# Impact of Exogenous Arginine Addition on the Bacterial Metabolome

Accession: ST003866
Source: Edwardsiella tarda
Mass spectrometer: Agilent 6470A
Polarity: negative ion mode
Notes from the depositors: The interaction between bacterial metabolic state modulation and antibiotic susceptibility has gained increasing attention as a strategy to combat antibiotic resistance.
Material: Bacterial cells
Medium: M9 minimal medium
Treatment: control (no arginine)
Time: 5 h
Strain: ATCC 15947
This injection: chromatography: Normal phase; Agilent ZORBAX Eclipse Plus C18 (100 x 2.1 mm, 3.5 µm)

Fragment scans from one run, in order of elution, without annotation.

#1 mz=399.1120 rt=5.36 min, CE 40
357.0892:17%  96.9684:29%  78.9581:100%

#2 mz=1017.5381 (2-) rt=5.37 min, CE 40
1017.5380:100%  1010.0414:4%  1009.5323:9%  1009.0323:20%  1008.5316:23%  833.5038:3%  662.3158:5%  472.2150:5%  454.2682:10%  399.0978:3%  255.1094:16%  237.0987:9%  224.1031:5%  223.1562:3%  223.1078:4%  198.0877:5%  185.1645:3%  181.0613:4%

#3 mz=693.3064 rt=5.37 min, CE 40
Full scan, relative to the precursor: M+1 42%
693.3101:100%  578.2825:16%  534.2615:17%  399.0995:12%  276.1366:21%  184.0702:14%  170.0926:17%  169.0969:11%  167.0803:9%  167.0444:9%  130.0862:14%  128.0345:29%  119.0494:24%  113.0711:16%  109.0391:9%  99.0554:9%  96.0078:13%  78.9580:20%

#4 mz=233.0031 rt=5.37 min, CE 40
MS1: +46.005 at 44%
233.0044:100%  212.9975:36%  192.9909:18%  191.8879:3%  172.9854:11%  164.9959:11%  149.0021:4%  144.9899:12%  143.0120:4%  129.0145:7%  128.9955:4%  125.0011:3%  116.9947:9%  104.9956:5%

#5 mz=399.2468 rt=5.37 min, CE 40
357.0889:17%  96.9684:28%  78.9580:100%

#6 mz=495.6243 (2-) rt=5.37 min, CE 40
857.2057:4%  495.6250:14%  267.2331:10%  217.7027:10%  210.9999:6%  202.1091:14%  134.0460:100%  107.0349:5%  96.9683:12%  78.9578:24%

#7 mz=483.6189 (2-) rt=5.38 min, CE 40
857.2073:9%  663.1995:5%  498.0281:5%  483.6180:58%  414.1169:9%  399.0989:7%  316.0372:8%  303.4471:6%  211.0005:14%  202.1082:8%  134.0460:100%  127.0499:5%  126.0183:5%  111.0187:19%  110.0347:69%  96.9679:19%  78.9578:61%  67.0288:7%

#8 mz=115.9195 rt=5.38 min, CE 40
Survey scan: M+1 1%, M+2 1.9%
115.9197:100%  99.9246:52%

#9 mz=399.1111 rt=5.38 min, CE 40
357.0890:17%  96.9684:30%  78.9580:100%

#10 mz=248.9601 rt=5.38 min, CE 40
228.9897:11%  208.9858:7%  185.0229:9%  185.0029:7%  178.9956:9%  165.0163:8%  164.9966:9%  145.0096:13%  138.0547:7%  136.9847:7%  134.0460:100%  118.9936:8%  116.9944:11%  112.9844:58%  107.0351:6%  101.0196:11%  87.0075:6%  81.0135:7%

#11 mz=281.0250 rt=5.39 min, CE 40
240.9917:54%  219.0871:56%  219.0657:95%  197.0222:63%  197.0020:88%  192.9909:63%  179.0118:65%  177.0158:92%  176.9962:84%  172.9848:47%  157.0093:95%  156.9896:63%  152.9957:100%  137.0026:78%  133.0258:62%  132.9894:53%  128.9947:69%  113.0195:65%

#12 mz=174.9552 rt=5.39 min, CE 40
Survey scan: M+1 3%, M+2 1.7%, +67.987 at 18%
174.9552:12%  146.9601:100%  118.9650:36%
